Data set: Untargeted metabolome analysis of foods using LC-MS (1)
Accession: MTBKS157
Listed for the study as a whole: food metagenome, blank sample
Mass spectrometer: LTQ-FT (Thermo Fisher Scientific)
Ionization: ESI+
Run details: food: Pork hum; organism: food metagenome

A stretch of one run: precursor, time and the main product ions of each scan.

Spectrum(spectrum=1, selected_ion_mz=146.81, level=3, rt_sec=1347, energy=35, productMz=[68.91,128.83,111.04,91.45], rel_int=[100,56,17,14])

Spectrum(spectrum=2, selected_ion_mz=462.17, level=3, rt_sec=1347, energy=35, productMz=[444.13,348.03,309.09,231.82,330.17,268.23,180.98,213.88,195.38,163.23,135.99], rel_int=[100,68,27,13,10,9,7,7,5,3,2])

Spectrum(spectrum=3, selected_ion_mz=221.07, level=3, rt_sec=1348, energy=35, productMz=[134.00,202.92,131.02], rel_int=[100,96,23])

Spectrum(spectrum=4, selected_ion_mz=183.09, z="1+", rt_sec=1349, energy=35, productMz=[164.97,146.84,128.99,141.83], rel_int=[100,49,9,7])

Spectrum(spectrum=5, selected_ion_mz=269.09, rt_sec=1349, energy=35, productMz=[137.01,251.06,260.52,227.40,223.13,181.13,165.20,240.85,238.95,224.97,182.04], rel_int=[100,26,17,6,4,4,3,3,2,2,2])

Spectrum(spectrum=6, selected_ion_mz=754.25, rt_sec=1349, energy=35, productMz=[736.32,589.32,718.16,625.50,646.15,368.35,277.51,405.43,571.20,538.14], rel_int=[100,44,23,18,18,5,4,3,3,2])

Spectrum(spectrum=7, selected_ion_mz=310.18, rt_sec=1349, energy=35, productMz=[213.10,195.00,125.90,97.91,292.04,185.18], rel_int=[100,49,19,6,4,4])

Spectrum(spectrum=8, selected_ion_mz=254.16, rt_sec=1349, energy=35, productMz=[194.99,194.09,237.15,156.06,212.33,228.24,213.24,236.05,226.18,207.53,220.24], rel_int=[100,50,44,8,7,4,3,3,2,2,2])

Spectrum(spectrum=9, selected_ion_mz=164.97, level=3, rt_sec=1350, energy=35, productMz=[146.89,129.00,86.89], rel_int=[100,26,2])

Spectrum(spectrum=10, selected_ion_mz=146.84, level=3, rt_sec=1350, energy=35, productMz=[68.91,128.96,83.13,110.99,126.03], rel_int=[100,56,26,11,7])

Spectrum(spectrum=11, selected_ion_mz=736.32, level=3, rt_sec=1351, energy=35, productMz=[571.33,718.36,701.29,554.12,405.26], rel_int=[100,54,48,10,6])

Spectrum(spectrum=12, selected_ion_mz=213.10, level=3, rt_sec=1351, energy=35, productMz=[115.93,69.90,113.43], rel_int=[100,23,3])

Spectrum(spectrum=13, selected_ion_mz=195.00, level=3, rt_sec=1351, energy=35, productMz=[125.87,167.17,169.78,98.07], rel_int=[100,32,3,2])

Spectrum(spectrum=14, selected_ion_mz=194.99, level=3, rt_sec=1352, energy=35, productMz=[167.13,124.98,165.92], rel_int=[100,27,5])

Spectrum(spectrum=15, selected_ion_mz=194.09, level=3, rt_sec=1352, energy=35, productMz=[166.04,69.99,55.66], rel_int=[100,5,3])

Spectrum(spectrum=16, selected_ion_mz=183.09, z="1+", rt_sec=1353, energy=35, productMz=[164.97,146.85,128.98,141.88], rel_int=[100,44,9,7])

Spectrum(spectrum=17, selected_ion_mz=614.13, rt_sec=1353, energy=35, productMz=[463.14,326.94,308.96], rel_int=[100,16,6])

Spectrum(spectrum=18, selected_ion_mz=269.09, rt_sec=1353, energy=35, productMz=[136.93,250.99,223.18,182.12,249.12,260.80,262.86,86.22,254.32,251.91,215.07,213.35,209.47,190.92], rel_int=[100,23,14,10,8,6,5,4,4,4,3,3,3,3])

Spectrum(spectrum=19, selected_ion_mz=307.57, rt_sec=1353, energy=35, productMz=[136.95,151.99,179.07,298.54,289.08,174.84,276.00,290.01,293.38,253.95,149.44,261.31,213.51,194.76], rel_int=[100,53,34,16,12,11,9,9,6,6,5,4,4,4])

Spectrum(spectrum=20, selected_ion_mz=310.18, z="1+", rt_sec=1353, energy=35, productMz=[213.22,195.01,125.83,291.51,167.13,116.00,292.34,304.31,180.99], rel_int=[100,45,28,8,4,4,4,3,2])

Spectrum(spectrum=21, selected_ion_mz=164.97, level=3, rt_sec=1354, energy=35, productMz=[146.88,128.99,68.89,82.98], rel_int=[100,29,5,3])

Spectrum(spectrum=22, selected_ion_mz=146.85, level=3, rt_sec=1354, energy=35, productMz=[68.83,128.93,98.84,127.92,137.09], rel_int=[100,69,12,11,6])

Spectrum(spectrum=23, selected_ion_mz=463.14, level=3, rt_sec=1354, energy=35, productMz=[326.93,309.11,192.94,181.03,233.07,136.91,290.97,444.86,281.01,164.97,135.10,194.49,211.09], rel_int=[100,73,29,28,15,15,15,7,5,4,4,3,2])

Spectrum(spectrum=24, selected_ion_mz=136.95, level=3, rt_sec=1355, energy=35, productMz=[106.43], rel_int=[100])

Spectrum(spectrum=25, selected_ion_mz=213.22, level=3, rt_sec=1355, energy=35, productMz=[116.01,69.90], rel_int=[100,12])

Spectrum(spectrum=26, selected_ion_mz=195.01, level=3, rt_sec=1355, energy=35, productMz=[125.88], rel_int=[100])

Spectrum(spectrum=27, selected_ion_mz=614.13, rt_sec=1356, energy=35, productMz=[463.06,327.04,309.05,596.29,180.88,233.15], rel_int=[100,14,6,3,2,2])

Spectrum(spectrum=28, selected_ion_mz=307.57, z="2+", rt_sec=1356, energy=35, productMz=[478.02,136.99,151.98,463.17,327.02,179.05,289.07,298.96,298.10,245.04,233.17,161.98,460.08,372.24], rel_int=[100,54,41,33,21,11,5,5,4,4,3,3,2,2])

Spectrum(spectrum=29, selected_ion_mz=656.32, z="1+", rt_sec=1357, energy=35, productMz=[557.39,551.37,460.26,638.32,422.17,355.21,555.59,620.56,225.90,367.32,626.59,346.16,394.11,502.82], rel_int=[100,86,49,25,19,14,14,13,13,6,5,4,4,3])

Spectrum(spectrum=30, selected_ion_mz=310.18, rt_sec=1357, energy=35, productMz=[213.05,194.98,125.88,115.92,291.90,274.18,98.10], rel_int=[100,50,15,5,5,4,2])

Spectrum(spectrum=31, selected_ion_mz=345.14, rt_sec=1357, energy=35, productMz=[339.15,183.11,333.16,245.26,231.16,307.82,199.94,227.07,215.04,196.14,182.50,219.34,165.13,335.70], rel_int=[100,67,47,38,28,25,25,24,23,19,17,15,12,11])

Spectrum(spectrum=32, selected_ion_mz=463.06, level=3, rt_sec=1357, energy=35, productMz=[326.86,309.04,137.02,210.88,180.90,291.16,165.15,193.14,152.85,260.82,269.12,194.97,134.97], rel_int=[100,71,29,19,18,6,5,5,4,4,2,2,2])

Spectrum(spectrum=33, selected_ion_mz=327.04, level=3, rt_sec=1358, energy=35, productMz=[309.16,281.05], rel_int=[100,13])

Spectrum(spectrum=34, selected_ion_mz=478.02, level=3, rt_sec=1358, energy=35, productMz=[326.95,151.92,248.12,309.06,460.42,181.09,284.23,211.18,153.08,193.19,291.03,213.05,135.04,346.23], rel_int=[100,49,30,26,12,11,9,8,7,7,6,5,5,3])

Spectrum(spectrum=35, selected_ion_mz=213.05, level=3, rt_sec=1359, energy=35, productMz=[115.98,69.92,136.47], rel_int=[100,23,11])

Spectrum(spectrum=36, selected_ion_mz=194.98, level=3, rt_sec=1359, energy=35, productMz=[125.90,167.01], rel_int=[100,16])

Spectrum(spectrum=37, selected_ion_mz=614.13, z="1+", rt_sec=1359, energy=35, productMz=[463.15,326.88,309.04,596.38], rel_int=[100,12,8,4])

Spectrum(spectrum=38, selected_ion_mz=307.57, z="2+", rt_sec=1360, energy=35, productMz=[478.07,136.99,152.03,326.98,463.14,178.94,372.15,392.59], rel_int=[100,50,37,34,34,7,4,2])

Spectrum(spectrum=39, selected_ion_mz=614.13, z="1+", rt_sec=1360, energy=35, productMz=[463.08,464.18,327.09,309.03,596.34,597.24,478.34,581.43], rel_int=[100,30,15,6,6,3,2,2])

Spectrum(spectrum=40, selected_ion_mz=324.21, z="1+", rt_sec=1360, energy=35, productMz=[268.12,314.97,212.10], rel_int=[100,5,2])

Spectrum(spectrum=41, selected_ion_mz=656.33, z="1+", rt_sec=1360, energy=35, productMz=[557.40,460.28,551.42,638.37,355.21,225.99,534.69,639.46,485.05,443.38,594.30,394.37,621.05,422.28], rel_int=[100,74,42,23,12,11,9,8,5,4,4,4,4,4])

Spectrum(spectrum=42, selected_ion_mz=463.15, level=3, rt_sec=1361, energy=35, productMz=[309.00,327.02,136.90,181.01,195.12,445.05,211.10,193.03,233.01,260.93,175.17,268.84,291.27,343.30], rel_int=[100,78,29,27,11,10,9,8,7,7,4,4,3,2])

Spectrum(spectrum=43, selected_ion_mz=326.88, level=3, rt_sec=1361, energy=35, productMz=[298.13], rel_int=[100])

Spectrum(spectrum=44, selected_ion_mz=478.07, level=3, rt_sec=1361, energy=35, productMz=[152.09,326.58,327.24,308.81,181.02,460.27,194.99,412.39,266.39,248.18], rel_int=[100,71,53,42,26,17,16,8,4,3])

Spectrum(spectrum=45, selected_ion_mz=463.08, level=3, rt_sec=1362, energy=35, productMz=[309.06,326.98,137.03,233.08,211.07,181.01,445.08,192.91,291.28,251.17,213.05], rel_int=[100,99,17,15,15,14,9,9,7,6,4])

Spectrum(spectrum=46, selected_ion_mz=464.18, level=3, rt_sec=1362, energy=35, productMz=[176.90,327.73,332.04], rel_int=[100,15,14])

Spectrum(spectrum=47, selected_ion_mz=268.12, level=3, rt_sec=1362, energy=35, productMz=[212.10,252.22], rel_int=[100,8])

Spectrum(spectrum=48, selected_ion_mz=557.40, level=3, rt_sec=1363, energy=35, productMz=[460.40,345.22,452.24,241.17,323.45,470.38,257.65,305.29,539.40,212.06,356.10,442.09,328.42,346.10], rel_int=[100,58,55,45,44,34,26,20,20,19,6,6,5,4])

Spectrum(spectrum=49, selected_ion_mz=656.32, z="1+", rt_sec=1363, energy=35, productMz=[557.43,551.35,460.26,638.47,422.30,443.46,639.64,452.24,355.16,394.40,523.39,330.33,533.45,529.40], rel_int=[100,49,45,32,16,11,9,7,6,6,6,5,5,4])

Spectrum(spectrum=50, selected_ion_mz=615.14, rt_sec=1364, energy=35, productMz=[463.08,464.13,327.09,596.68,309.10,509.94,478.26,597.41,328.04,552.48,525.46,468.90,233.10,431.25], rel_int=[100,45,14,8,7,7,7,6,6,5,4,4,3,3])

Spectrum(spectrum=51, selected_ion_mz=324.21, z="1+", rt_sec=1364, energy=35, productMz=[268.13,212.05], rel_int=[100,2])

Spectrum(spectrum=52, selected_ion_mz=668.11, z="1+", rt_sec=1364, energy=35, productMz=[435.10,307.23,570.25,532.87,515.10,288.99,649.98,527.48,405.12,322.71,425.03,632.09,471.21,644.44], rel_int=[100,63,48,34,31,25,25,23,15,14,10,8,8,6])

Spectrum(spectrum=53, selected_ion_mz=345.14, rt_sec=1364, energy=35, productMz=[336.40,165.00,183.09,327.39,255.20,319.92,328.33,213.04,278.86,210.23,338.94,246.01,230.31,116.00], rel_int=[100,64,56,50,30,27,24,22,22,20,18,18,15,12])

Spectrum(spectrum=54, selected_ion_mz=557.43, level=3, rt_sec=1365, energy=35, productMz=[460.44,452.43,345.34,539.55,424.38,540.51,373.40,398.18,328.24,346.44,538.89,240.22,305.24,533.26], rel_int=[100,100,34,26,21,17,10,8,8,6,6,5,5,5])

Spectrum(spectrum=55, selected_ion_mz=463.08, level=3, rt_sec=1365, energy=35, productMz=[327.11,309.19,233.10,165.07,195.13], rel_int=[100,57,27,20,19])

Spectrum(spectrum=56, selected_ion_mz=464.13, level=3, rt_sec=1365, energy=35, productMz=[310.13,308.94,327.29,180.92,327.98,214.06,213.22,165.09,194.77,233.68], rel_int=[100,38,24,22,19,11,10,8,4,3])

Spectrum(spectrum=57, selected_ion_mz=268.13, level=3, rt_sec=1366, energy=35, productMz=[212.13,252.12,184.05], rel_int=[100,13,2])

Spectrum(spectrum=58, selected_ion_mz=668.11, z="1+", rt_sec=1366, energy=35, productMz=[435.20,570.33,533.07,515.25,514.20,650.37,244.99,307.05,386.88,651.28,289.24,372.13], rel_int=[100,41,33,33,10,10,8,7,7,6,4,4])

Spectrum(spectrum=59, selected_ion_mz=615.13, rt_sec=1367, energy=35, productMz=[463.06,464.15,327.02,596.47,308.95,328.02,523.76,211.99,180.97,346.29,595.54,562.32,541.24,371.45], rel_int=[100,53,16,11,7,4,4,3,3,3,3,3,2,2])

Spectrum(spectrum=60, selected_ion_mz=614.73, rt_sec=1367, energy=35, productMz=[463.16,327.26,596.88,464.17,309.10,210.96,478.02,232.70,445.32], rel_int=[100,8,8,6,6,5,4,3,3])

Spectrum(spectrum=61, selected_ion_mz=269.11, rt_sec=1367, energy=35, productMz=[181.99,251.05,223.13,137.05,165.05,260.78,249.30,135.91,257.47], rel_int=[100,75,68,38,6,5,3,3,2])

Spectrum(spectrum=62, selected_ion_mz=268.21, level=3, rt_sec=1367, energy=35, productMz=[212.13,252.16], rel_int=[100,5])

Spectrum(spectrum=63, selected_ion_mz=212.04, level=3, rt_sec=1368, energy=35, productMz=[183.02], rel_int=[100])

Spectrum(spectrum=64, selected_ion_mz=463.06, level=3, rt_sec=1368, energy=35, productMz=[309.06,326.77,195.01,192.95,181.00,272.25], rel_int=[100,71,19,15,14,6])

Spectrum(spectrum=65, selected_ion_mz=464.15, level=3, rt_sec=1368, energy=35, productMz=[327.97,309.89,445.85,309.09], rel_int=[100,78,23,7])

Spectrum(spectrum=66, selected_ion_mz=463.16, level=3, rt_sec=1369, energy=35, productMz=[309.01,327.07,326.37,180.93,211.13,192.94,195.07,233.11,445.39,291.06], rel_int=[100,52,33,32,20,15,15,8,6,5])

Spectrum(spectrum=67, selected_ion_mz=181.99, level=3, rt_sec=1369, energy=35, productMz=[165.00,135.95], rel_int=[100,30])

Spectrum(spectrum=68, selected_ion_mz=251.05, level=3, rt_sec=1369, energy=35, productMz=[223.07,222.05,205.05,136.17,206.36,243.02,182.18], rel_int=[100,32,8,6,3,2,2])

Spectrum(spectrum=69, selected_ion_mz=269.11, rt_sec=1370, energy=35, productMz=[182.11,251.06,223.03,136.96,164.94], rel_int=[100,83,65,34,2])

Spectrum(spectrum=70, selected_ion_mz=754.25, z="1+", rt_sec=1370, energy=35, productMz=[736.16,589.25,625.28,718.39,719.30,538.25,607.31,701.40,212.12,403.23,422.94,603.41,355.51,373.26], rel_int=[100,49,23,15,9,8,7,5,4,4,4,3,3,3])

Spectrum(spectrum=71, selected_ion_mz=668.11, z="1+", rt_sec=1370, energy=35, productMz=[532.99,435.19,570.26,515.17,641.08,437.19,508.53,650.20,521.37,440.48,307.15,609.92,554.35,220.05], rel_int=[100,44,33,30,25,15,11,11,10,9,8,8,6,6])

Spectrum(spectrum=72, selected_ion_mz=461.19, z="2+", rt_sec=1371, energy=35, productMz=[412.40,403.45,452.07,766.31,378.20], rel_int=[100,7,5,5,2])

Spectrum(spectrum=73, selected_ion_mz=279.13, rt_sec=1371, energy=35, productMz=[262.14,116.01,146.99,204.73,135.92,166.90,165.97,261.04,170.42,181.91,233.03,192.22,221.69,120.92], rel_int=[100,43,25,24,20,8,6,5,5,4,4,4,3,3])

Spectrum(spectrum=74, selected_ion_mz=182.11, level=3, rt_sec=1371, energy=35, productMz=[164.93,136.02], rel_int=[100,17])

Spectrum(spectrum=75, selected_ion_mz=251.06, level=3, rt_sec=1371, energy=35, productMz=[223.09,222.12,205.17,182.01,113.46,234.26], rel_int=[100,28,3,3,2,2])

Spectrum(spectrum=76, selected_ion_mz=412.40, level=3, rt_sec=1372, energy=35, productMz=[403.28,403.90,389.43,269.94,356.00,398.29,394.93,333.88,156.07,344.05,376.22,333.21,399.05,374.10], rel_int=[100,33,31,24,19,14,11,11,9,6,5,5,5,4])

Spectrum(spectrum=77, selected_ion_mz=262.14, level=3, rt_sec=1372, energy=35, productMz=[234.15,216.14,146.98,121.01,244.01,116.08,113.97,252.00,141.93], rel_int=[100,31,28,22,9,8,8,3,2])

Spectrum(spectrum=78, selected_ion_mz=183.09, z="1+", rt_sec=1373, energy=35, productMz=[164.99,146.89,128.98,141.86,166.02], rel_int=[100,46,12,6,2])

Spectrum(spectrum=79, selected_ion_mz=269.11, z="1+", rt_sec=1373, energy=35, productMz=[181.99,251.03,223.10,136.98], rel_int=[100,71,55,15])

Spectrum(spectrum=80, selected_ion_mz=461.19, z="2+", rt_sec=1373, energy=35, productMz=[412.42,403.28,403.88,452.21,766.46], rel_int=[100,7,4,3,3])

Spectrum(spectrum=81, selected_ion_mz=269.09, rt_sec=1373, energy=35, productMz=[182.09,251.13,223.15,136.95], rel_int=[100,75,52,14])

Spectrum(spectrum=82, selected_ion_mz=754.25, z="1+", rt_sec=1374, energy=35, productMz=[589.34,718.32,736.27,625.32,606.96,333.25], rel_int=[100,53,52,50,25,18])

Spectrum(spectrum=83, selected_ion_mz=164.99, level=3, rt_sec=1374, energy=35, productMz=[146.95,128.90,69.07], rel_int=[100,24,5])

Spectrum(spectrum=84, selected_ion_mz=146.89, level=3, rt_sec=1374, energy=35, productMz=[68.94,128.64,88.57,100.99,111.16], rel_int=[100,18,8,7,4])

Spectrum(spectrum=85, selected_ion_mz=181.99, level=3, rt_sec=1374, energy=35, productMz=[164.98,136.00], rel_int=[100,19])

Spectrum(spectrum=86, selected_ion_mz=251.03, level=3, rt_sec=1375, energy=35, productMz=[223.12,222.00,205.14,204.29,232.96,233.98,136.01,146.25,206.23,182.01,216.13,99.11], rel_int=[100,37,8,7,7,6,4,4,4,3,3,2])

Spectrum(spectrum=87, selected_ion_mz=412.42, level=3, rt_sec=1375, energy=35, productMz=[403.51,398.46,355.77,343.90,389.44,269.55,342.24,347.72,394.81,333.44,270.27,399.18,356.52,156.00], rel_int=[100,17,13,9,7,7,4,4,4,3,3,3,3,2])

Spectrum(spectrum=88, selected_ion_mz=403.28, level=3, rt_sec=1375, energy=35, productMz=[346.81,389.57,329.96,361.07,394.33,310.80,359.07,371.80,381.50,225.33,380.34], rel_int=[100,88,47,43,35,24,21,20,17,9,4])

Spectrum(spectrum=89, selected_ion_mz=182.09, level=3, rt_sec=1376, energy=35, productMz=[164.99,136.00], rel_int=[100,15])

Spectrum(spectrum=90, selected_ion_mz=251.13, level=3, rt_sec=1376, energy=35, productMz=[223.12,222.07,205.11,182.05,176.20,233.15], rel_int=[100,35,6,5,3,3])

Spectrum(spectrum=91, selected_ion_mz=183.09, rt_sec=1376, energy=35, productMz=[164.96,146.90,128.94,141.84,68.92], rel_int=[100,61,11,8,2])
